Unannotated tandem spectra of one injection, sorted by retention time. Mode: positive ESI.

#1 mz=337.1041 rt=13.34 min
337.103:100
271.885:12
255.968:8
252.036:9
218.918:9
190.899:10
158.962:9
154.121:13
135.077:10
80.947:19

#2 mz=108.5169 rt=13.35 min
109.012:100
108.081:89
108.069:96

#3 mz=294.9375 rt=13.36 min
254.289:32
254.102:15
235.084:15
226.952:68
205.120:13
179.180:18
158.960:100
90.975:47
90.932:15
80.946:14

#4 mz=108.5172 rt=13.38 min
99.970:58
99.870:100

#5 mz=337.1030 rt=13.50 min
337.104:100
335.206:15
335.163:16
295.142:11
184.881:14
162.910:11
142.127:11
90.975:19
82.945:12
79.056:17

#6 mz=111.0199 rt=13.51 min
111.019:9
109.017:34
106.014:72
100.013:30
98.009:11
97.008:100
90.006:9
88.004:34
84.057:8
78.996:9

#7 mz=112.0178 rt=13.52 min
110.011:23
107.011:8
106.014:65
101.011:16
99.999:9
98.004:53
97.009:100
89.001:15
88.002:34
83.998:11

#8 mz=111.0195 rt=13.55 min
107.011:11
106.014:18
97.997:16
97.008:100
96.960:13
88.004:43
78.999:11

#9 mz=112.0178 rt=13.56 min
109.019:23
107.011:13
106.014:72
104.955:5
100.014:14
97.996:13
97.009:100
88.997:5
88.003:20

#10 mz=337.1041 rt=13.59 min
337.103:100
311.791:7
297.342:8
295.161:7
293.202:9
269.936:8
204.889:6
188.119:8
128.949:11
82.946:11

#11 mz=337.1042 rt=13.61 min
337.103:100
236.128:8
232.870:9
202.870:9
199.197:8
199.093:8
190.894:8
184.891:8
122.979:10
90.976:11

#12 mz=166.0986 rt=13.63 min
166.100:100
149.082:12
148.089:13
136.881:9
126.064:16
125.076:16
124.084:58
107.092:13
83.063:18

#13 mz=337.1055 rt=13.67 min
337.104:100
252.871:10
243.030:8
198.942:11
195.077:8
190.899:8
185.932:10
139.147:9
109.100:10
82.943:9

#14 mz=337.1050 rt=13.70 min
337.104:100
335.268:16
296.328:12
290.896:9
202.950:8
191.903:9
169.003:7
139.148:7
135.000:8
80.943:7

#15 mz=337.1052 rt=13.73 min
337.107:100
290.039:7
275.009:7
269.009:11
226.948:19
210.866:7
190.906:15
182.159:13
140.974:8
90.981:19

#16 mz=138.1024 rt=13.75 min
138.100:100
119.954:4
116.971:4
98.094:6
97.075:6

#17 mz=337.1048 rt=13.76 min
337.104:100
296.276:7
270.016:8
200.864:6
198.984:8
191.900:6
190.913:8
185.027:6
173.035:10
126.093:8

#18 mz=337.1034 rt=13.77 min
337.105:100
335.093:6
276.954:10
200.984:9
171.093:7
168.960:9
167.929:5
152.084:6
122.940:9
80.947:6

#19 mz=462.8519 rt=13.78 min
418.977:11
400.971:15
299.132:12
294.096:10
292.933:11
226.950:100
158.964:48
152.817:8
90.975:27
80.947:12

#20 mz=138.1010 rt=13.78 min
138.103:100
110.071:9
80.948:16

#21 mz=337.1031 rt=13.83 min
337.102:100
297.108:9
280.830:11
270.868:7
206.882:8
190.902:7
184.887:7
170.156:7
134.022:9
125.130:10

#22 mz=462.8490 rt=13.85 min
460.130:11
402.751:10
393.896:11
296.941:11
226.951:100
226.863:12
158.963:90
90.975:55
87.973:14
80.948:24

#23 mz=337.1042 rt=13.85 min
337.101:100
298.858:9
291.055:10
267.124:8
263.986:13
227.956:13
225.019:11
203.140:12
180.183:10
82.947:21

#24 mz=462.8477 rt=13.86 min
418.801:12
394.793:8
326.880:9
293.209:8
231.057:10
227.952:7
226.952:100
158.963:34
107.964:8
90.977:44

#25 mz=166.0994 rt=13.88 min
166.099:100
150.068:11
149.078:22
125.074:16
124.087:36
123.088:9
121.972:16
91.061:10
84.042:9
83.059:7

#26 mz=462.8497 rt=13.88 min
460.117:8
294.940:14
226.950:100
175.035:11
160.987:10
158.961:47
133.095:7
128.906:8
90.976:24
82.947:7

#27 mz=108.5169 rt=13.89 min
80.049:100

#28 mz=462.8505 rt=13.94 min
419.981:13
326.944:13
326.860:15
324.997:15
294.940:16
278.983:12
226.951:96
158.965:30
106.961:13
90.976:100

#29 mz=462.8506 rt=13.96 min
296.987:14
294.946:14
242.847:9
226.951:100
221.999:11
205.088:12
162.031:14
158.966:21
90.973:39
82.944:10

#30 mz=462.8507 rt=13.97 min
258.120:10
257.008:11
243.942:11
226.949:100
221.154:9
200.980:8
158.963:48
155.008:11
151.095:8
90.976:35

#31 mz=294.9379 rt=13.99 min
293.107:12
227.963:13
226.950:47
204.102:12
158.964:80
158.936:10
157.081:10
90.975:100
83.076:8
80.951:12

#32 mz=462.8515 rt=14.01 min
336.971:7
335.073:8
324.913:9
294.952:10
294.096:8
280.856:9
235.087:9
226.952:100
158.961:31
90.974:40

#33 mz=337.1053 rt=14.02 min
337.105:100
335.184:21
265.088:7
254.984:10
226.951:15
190.902:12
179.106:11
166.889:10
134.976:12
80.947:8

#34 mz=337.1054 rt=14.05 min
337.105:100
308.928:6
294.319:6
203.183:7
170.036:7
158.964:6
156.993:6
99.055:7
90.979:6
82.945:6

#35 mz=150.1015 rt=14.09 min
150.101:100
134.068:5
133.076:13
111.060:12
110.071:15
90.976:12
82.943:8
80.948:37
80.934:10
78.100:13

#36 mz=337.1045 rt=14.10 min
337.101:100
252.872:12
243.140:15
226.951:10
224.982:10
200.921:13
191.027:10
169.196:13
124.085:8
111.124:16

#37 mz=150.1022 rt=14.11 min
150.100:100
133.076:11
132.082:15
124.095:10
111.071:7
110.081:8
109.075:17
90.974:8
80.946:27

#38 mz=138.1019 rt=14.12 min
138.100:100
136.003:6
119.945:4

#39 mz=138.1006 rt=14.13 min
138.102:100
116.961:7
98.072:9
96.050:7
80.947:8

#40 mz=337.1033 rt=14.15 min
337.105:100
335.183:9
226.955:11
200.959:10
190.015:6
167.918:8
150.937:8
135.004:12
90.978:7
80.946:18

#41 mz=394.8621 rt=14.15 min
393.214:26
283.935:7
278.841:6
227.955:5
226.952:100
158.959:17
140.900:6
90.973:32
90.943:8
80.946:6

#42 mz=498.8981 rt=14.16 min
496.588:21
496.570:17
496.330:15
495.563:24
388.849:25
362.917:32
226.951:100
158.964:56
91.982:15
90.975:27

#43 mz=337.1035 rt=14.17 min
337.106:100
335.225:9
335.174:11
309.009:8
278.933:7
200.977:10
179.108:8
170.963:6
158.956:6
90.978:7

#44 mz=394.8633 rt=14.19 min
393.173:20
379.307:12
322.102:13
226.949:100
184.887:11
180.922:14
158.962:88
149.017:14
132.991:12
90.977:59

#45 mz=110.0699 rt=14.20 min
110.069:100
106.013:6
97.012:13
94.067:4
93.041:6

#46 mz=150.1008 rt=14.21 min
150.102:100
148.119:7
133.079:6
122.061:9
111.100:9
110.049:6
93.058:6
80.947:29

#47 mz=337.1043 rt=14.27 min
337.102:100
335.187:22
324.244:13
268.998:10
214.018:14
208.890:9
205.029:12
184.885:10
90.975:11
80.947:10

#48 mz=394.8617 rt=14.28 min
393.294:16
393.218:20
393.177:24
392.179:11
276.054:11
226.951:100
182.904:20
158.961:75
158.918:12
90.976:62

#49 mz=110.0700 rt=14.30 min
110.070:100
87.991:4
87.943:4

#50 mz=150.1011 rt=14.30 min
150.100:100
133.072:7
133.051:4
132.081:9
123.090:9
109.065:10
82.941:6
80.946:8

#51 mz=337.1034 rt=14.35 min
337.101:100
335.120:8
303.124:8
226.949:10
202.993:14
196.013:12
190.899:7
150.046:7
122.867:7
90.973:8

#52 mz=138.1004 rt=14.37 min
138.099:100
135.139:3
121.058:7
119.959:4
116.972:13
110.067:6
97.074:6

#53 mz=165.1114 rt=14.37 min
165.110:100
149.078:8
147.088:7
125.105:15
125.083:28
124.086:37
110.083:8
109.077:8
108.080:9
80.946:7

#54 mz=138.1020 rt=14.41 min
138.100:100
121.075:8
114.085:6
111.093:6
97.075:14
93.042:5
80.946:6

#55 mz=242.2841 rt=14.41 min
242.287:100
201.120:6
201.086:8
189.125:6
173.018:12
146.070:5
107.967:7
90.975:10
85.096:5
82.938:6

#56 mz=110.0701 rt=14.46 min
110.069:100
106.013:5
98.012:5
97.009:6
82.066:11

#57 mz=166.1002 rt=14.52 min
148.074:11
147.069:9
138.128:10
126.066:9
125.089:52
124.085:100
120.975:6
108.945:11
83.058:13
80.946:14

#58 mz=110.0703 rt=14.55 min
110.069:100
105.998:5
97.009:6
88.003:5
86.027:5

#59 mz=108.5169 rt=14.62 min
106.018:71
100.012:100
97.009:97

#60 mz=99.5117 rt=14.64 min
98.003:13
97.009:100
91.010:8
88.003:14
87.988:7
78.999:6
74.936:4

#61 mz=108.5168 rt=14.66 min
107.004:5
106.012:8
104.040:9
104.022:6
98.013:100
97.008:9
96.010:34
95.872:6
87.001:18
78.024:7

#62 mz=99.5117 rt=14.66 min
98.007:15
97.009:100
96.981:3
96.010:3
92.948:3
89.002:5
88.004:43
87.005:3
84.115:3
78.999:4

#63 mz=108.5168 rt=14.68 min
105.012:9
104.018:7
98.039:8
98.013:100
97.008:16
96.009:59
95.007:11
88.002:10
87.004:65
86.002:14

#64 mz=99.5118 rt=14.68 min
98.003:13
97.954:4
97.104:6
97.008:100
96.010:8
89.001:17
88.002:36
87.005:19
80.000:5
79.001:7

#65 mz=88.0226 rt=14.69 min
86.008:100
80.941:38
77.998:51
74.935:32

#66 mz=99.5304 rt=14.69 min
98.008:17
97.028:21
97.009:100
96.008:27
95.969:6
88.022:25
88.003:47
87.003:39
78.999:14
77.998:5

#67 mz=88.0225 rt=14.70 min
86.006:73
85.006:38
77.999:100

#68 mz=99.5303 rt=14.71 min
98.007:13
97.026:15
97.009:100
96.009:77
94.944:6
90.947:8
88.022:52
88.004:36
87.003:85
74.937:6

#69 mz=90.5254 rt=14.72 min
88.022:50
87.098:2
87.004:100
82.010:3
79.018:14

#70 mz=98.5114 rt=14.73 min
97.006:11
96.008:74
95.011:3
90.946:10
88.024:6
88.004:11
87.004:100
82.996:3
78.998:3
77.021:5

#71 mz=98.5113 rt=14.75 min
97.009:6
96.009:100
90.947:6
90.014:2
88.005:3
87.081:4
87.003:76
86.005:3
83.084:2
77.997:7

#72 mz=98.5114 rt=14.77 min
96.009:89
90.947:3
89.963:2
88.024:2
87.084:3
87.003:100
86.982:3
86.875:2
86.007:7
77.998:6

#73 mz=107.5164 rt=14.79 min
98.014:28
96.008:60
95.116:28
95.029:20
95.011:37
90.942:23
88.998:23
87.056:25
86.006:100
77.019:26

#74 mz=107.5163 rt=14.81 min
104.025:26
98.015:26
97.029:15
96.007:30
95.033:15
95.010:92
87.001:16
86.006:100
77.096:10
74.946:10

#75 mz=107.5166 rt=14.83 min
104.019:31
98.017:39
97.881:19
96.010:40
95.011:100
90.945:20
88.949:19
87.003:59
86.006:93

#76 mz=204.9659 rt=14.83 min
204.966:27
192.038:100
185.062:30
183.034:25
176.967:27
172.024:20
169.022:24
160.017:52
155.091:21
128.952:39

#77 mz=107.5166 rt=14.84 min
97.007:12
96.008:28
95.030:15
95.011:48
93.018:10
88.950:10
87.005:21
86.006:100
77.001:12

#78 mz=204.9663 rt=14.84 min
193.044:33
192.038:100
185.059:29
175.040:13
172.025:80
171.042:13
169.021:17
160.016:56
131.968:13
128.949:14

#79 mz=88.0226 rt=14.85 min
86.005:100
77.997:91
76.923:36

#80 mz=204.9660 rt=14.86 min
192.037:100
185.063:56
183.037:37
181.953:45
176.008:42
175.039:39
172.029:98
169.025:49
160.016:44
114.970:56

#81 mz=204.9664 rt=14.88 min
202.047:13
196.042:12
192.038:100
183.031:24
182.039:11
172.027:43
169.023:39
163.940:12
160.017:39
128.061:10

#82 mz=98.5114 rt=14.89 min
96.009:100
95.011:5
90.947:6
90.916:2
88.950:2
88.005:4
87.121:2
87.003:99
86.007:4
77.998:4

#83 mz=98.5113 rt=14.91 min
96.073:2
96.009:100
95.010:2
94.068:2
90.943:3
88.004:2
87.003:98
86.006:5
77.998:10
77.984:2

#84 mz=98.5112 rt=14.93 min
96.008:100
95.010:8
90.946:7
87.944:1
87.079:2
87.003:97
86.029:1
86.005:2
79.000:2
77.997:6

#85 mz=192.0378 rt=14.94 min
192.039:100
186.932:43
172.026:28
170.972:24
167.971:30
167.942:26
166.977:32
164.993:34
160.013:57
159.034:24

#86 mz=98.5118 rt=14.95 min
97.009:3
96.009:58
95.010:5
90.947:12
89.906:3
88.004:6
87.004:100
86.007:10
82.995:6
77.998:10

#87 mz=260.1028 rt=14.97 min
260.100:89
244.072:23
234.950:14
229.049:100
227.072:32
217.051:26
201.053:43
159.084:16
158.037:18
145.061:28

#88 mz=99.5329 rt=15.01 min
98.008:2
97.009:8
96.009:54
95.010:3
90.947:15
90.006:2
88.022:4
87.003:100
86.006:4
77.998:2

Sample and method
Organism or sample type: Citrus sinensis
Mass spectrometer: maXis 4G
Preparation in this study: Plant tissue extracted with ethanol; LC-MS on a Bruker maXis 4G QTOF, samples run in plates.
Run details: health: Sick; strain: Ruby Red; hlb disease rating: 4.5; genotype: rootstock: 897 (Cleo x Flying Dragon Trifoliate); material: Roots
Study: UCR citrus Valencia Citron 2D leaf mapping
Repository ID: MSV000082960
